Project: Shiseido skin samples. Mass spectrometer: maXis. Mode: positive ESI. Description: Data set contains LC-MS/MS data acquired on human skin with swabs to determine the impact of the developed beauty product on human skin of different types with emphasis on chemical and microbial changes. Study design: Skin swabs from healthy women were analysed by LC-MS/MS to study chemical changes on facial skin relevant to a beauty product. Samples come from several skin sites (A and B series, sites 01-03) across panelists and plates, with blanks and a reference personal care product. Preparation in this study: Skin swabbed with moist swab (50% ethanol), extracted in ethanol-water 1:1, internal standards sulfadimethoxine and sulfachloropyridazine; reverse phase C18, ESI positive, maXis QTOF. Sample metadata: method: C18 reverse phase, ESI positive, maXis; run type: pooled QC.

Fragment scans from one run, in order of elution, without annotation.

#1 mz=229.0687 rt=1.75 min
large (above 15% of base peak): 182.985; 187.122; 187.990; 202.050.

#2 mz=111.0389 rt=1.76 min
large (above 15% of base peak): 91.030; 96.009; 97.027; 100.031. small (below 15%): 88.025; 100.854.

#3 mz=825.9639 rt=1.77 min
large (above 15% of base peak): 245.893; 624.754; 693.929; 825.964. small (below 15%): 247.891; 248.915; 321.931; 337.892; 358.889; 454.935; 499.038; 512.788; 536.751; 544.763; 561.928; 579.954; 581.935; 582.950; 623.766; 645.728; 654.065; 743.706; 789.997.

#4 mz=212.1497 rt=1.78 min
large (above 15% of base peak): 162.009; 194.986; 195.121; 195.156.

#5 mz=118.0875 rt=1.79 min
large (above 15% of base peak): 118.084. small (below 15%): 118.035.

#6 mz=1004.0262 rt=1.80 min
large (above 15% of base peak): 84.085; 679.703; 759.649; 921.976; 943.986. small (below 15%): 217.103; 529.887; 547.772; 608.048; 660.710; 668.686; 686.767; 752.141; 769.966; 814.680; 819.688; 904.140; 912.545; 944.917; 944.966; 945.026; 946.007; 946.319; 950.175; 951.575.

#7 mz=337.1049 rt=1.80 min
large (above 15% of base peak): 84.958; 175.134; 194.906; 279.953; 290.892; 292.013; 295.919; 304.910; 337.105. small (below 15%): 267.925; 312.932.

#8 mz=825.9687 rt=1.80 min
large (above 15% of base peak): 456.841; 467.937; 548.758; 557.681; 574.723; 581.924; 673.661; 825.966. small (below 15%): 245.900; 246.924; 328.880; 337.908; 355.914; 358.879; 363.959; 364.876; 453.128; 462.798; 520.092; 583.960; 644.002; 665.785; 693.952; 695.278; 695.915; 713.008; 718.726; 759.920.

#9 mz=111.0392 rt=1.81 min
large (above 15% of base peak): 79.019; 88.023; 91.027; 92.952; 100.035.

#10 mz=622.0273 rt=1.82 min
large (above 15% of base peak): 622.027. small (below 15%): 224.913; 244.924; 289.946; 291.927; 292.934; 311.940; 331.953; 364.212; 370.785; 383.846; 392.834; 413.960; 415.962; 443.145; 488.715; 500.782; 502.981; 521.166; 558.073; 586.804.

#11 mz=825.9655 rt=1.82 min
large (above 15% of base peak): 445.283; 501.355; 501.767; 619.265; 825.959. small (below 15%): 201.920; 336.881; 337.890; 355.904; 357.906; 402.930; 448.846; 547.925; 558.749; 581.928; 630.714; 693.956; 698.729; 711.953.

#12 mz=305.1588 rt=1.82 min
large (above 15% of base peak): 175.043; 224.905; 305.156. small (below 15%): 246.725; 259.246; 260.935; 265.179; 266.897; 283.081; 303.177.

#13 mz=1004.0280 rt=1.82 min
large (above 15% of base peak): 791.309; 943.988. small (below 15%): 716.274; 760.281; 831.648; 859.841; 922.009; 944.962; 945.255; 946.026; 946.500; 963.596.

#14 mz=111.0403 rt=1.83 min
large (above 15% of base peak): 79.019; 82.937; 87.003; 88.023; 90.009; 91.029; 100.050.

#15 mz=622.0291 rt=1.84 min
large (above 15% of base peak): 201.963; 622.029. small (below 15%): 228.902; 244.917; 286.867; 287.945; 307.073; 308.938; 333.949; 339.043; 354.823; 393.971; 397.364; 435.850; 475.980; 477.344; 495.993; 498.301; 529.036; 540.010; 558.008; 584.244.

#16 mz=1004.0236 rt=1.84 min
large (above 15% of base peak): 630.678; 943.985; 945.029. small (below 15%): 540.495; 677.966; 710.154; 832.178; 907.083; 944.183; 946.002; 956.781; 969.083.

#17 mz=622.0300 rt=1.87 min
large (above 15% of base peak): 227.901; 285.952; 291.929; 354.868; 428.837; 460.835; 540.005; 622.029. small (below 15%): 226.912; 267.938; 269.935; 287.156; 293.844; 301.216; 354.954; 384.799; 393.959; 413.974; 457.982; 504.833; 520.831; 526.068; 528.944; 529.802; 536.889; 542.160; 558.010.

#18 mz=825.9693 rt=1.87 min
large (above 15% of base peak): 337.916; 356.912; 544.753; 823.041; 825.969. small (below 15%): 263.901; 334.821; 371.888; 498.732; 581.952; 597.933; 645.736; 647.050; 690.764; 693.943; 711.957; 733.245; 745.182; 776.723; 789.987.

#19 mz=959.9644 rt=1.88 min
large (above 15% of base peak): 129.052; 468.736; 646.822; 762.705; 846.669; 952.675; 957.987; 959.972. small (below 15%): 695.213; 784.538; 785.389; 825.985; 837.131.

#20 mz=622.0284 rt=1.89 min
large (above 15% of base peak): 563.915; 622.030. small (below 15%): 309.954; 332.947; 353.801; 354.885; 360.345; 374.826; 413.973; 438.345; 445.486; 448.872; 448.977; 469.868; 476.002; 496.323; 525.357; 527.931; 529.962; 539.989; 558.016; 562.333; 583.498.

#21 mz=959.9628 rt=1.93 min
large (above 15% of base peak): 482.934; 594.661; 676.756; 839.959; 908.613; 957.957; 958.005; 959.963. small (below 15%): 635.688; 636.266; 636.725; 683.700.

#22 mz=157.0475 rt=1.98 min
large (above 15% of base peak): 157.048. small (below 15%): 95.087; 133.979; 138.990.

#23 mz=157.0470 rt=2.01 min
large (above 15% of base peak): 97.994; 133.978; 157.048. small (below 15%): 138.994.

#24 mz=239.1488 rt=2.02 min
large (above 15% of base peak): 133.084; 141.108; 157.910; 195.118; 206.983; 219.083; 223.085; 223.118; 239.145. small (below 15%): 179.998.

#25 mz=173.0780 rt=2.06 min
large (above 15% of base peak): 173.078. small (below 15%): 109.101; 130.038; 135.135; 139.080; 146.031; 150.016; 156.979.

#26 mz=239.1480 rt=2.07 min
large (above 15% of base peak): 133.083; 173.130; 181.101; 191.941; 200.944; 223.118; 239.148. small (below 15%): 205.105.

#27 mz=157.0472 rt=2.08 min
large (above 15% of base peak): 133.981; 157.049. small (below 15%): 120.984.

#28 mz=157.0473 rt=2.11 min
large (above 15% of base peak): 124.976; 133.980; 142.986; 157.047. small (below 15%): 84.958; 102.970; 115.966; 121.035; 131.973.

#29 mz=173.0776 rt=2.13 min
large (above 15% of base peak): 173.078. small (below 15%): 95.083; 136.976; 150.015.

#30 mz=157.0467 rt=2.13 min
large (above 15% of base peak): 157.046. small (below 15%): 102.974; 103.313.

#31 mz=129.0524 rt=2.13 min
large (above 15% of base peak): 110.016; 129.051.

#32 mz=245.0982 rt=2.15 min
large (above 15% of base peak): 245.099. small (below 15%): 119.078; 184.967; 199.103; 203.034; 224.022; 229.006.

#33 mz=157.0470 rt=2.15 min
large (above 15% of base peak): 138.992; 140.998; 157.046.

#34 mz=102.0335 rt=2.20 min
large (above 15% of base peak): 79.019; 84.954; 88.023; 97.028. small (below 15%): 87.116.

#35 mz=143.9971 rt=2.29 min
large (above 15% of base peak): 84.960; 120.981; 122.018; 125.097; 143.996. small (below 15%): 124.955.

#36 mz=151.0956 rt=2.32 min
large (above 15% of base peak): 89.057; 110.040; 113.962; 118.053; 127.009.

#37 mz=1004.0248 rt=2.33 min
large (above 15% of base peak): 274.925; 819.662; 943.990; 944.995. small (below 15%): 321.932; 415.343; 546.746; 547.507; 558.791; 606.770; 621.918; 653.691; 724.735; 738.758; 790.007; 879.428; 928.835; 937.970; 945.987; 948.465; 948.716; 950.098; 951.613.

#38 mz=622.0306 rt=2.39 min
large (above 15% of base peak): 268.926; 389.030; 429.853; 544.929; 622.034. small (below 15%): 229.916; 269.941; 291.947; 309.960; 344.952; 397.868; 448.883; 454.845; 468.837; 479.815; 493.182; 501.268; 506.879; 510.880; 511.957; 516.157; 528.978; 540.014; 543.831; 602.280; 620.276.

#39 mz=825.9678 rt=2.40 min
large (above 15% of base peak): 226.963; 245.891; 249.891; 263.898; 264.897; 449.909; 516.783; 647.710; 651.363; 699.355; 739.193; 743.237; 823.000; 825.967. small (below 15%): 360.887; 454.807; 564.719; 607.731; 643.585; 676.722; 693.779; 747.376; 821.993.

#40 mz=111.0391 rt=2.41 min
large (above 15% of base peak): 79.018; 93.959; 100.031; 101.028. small (below 15%): 87.003.
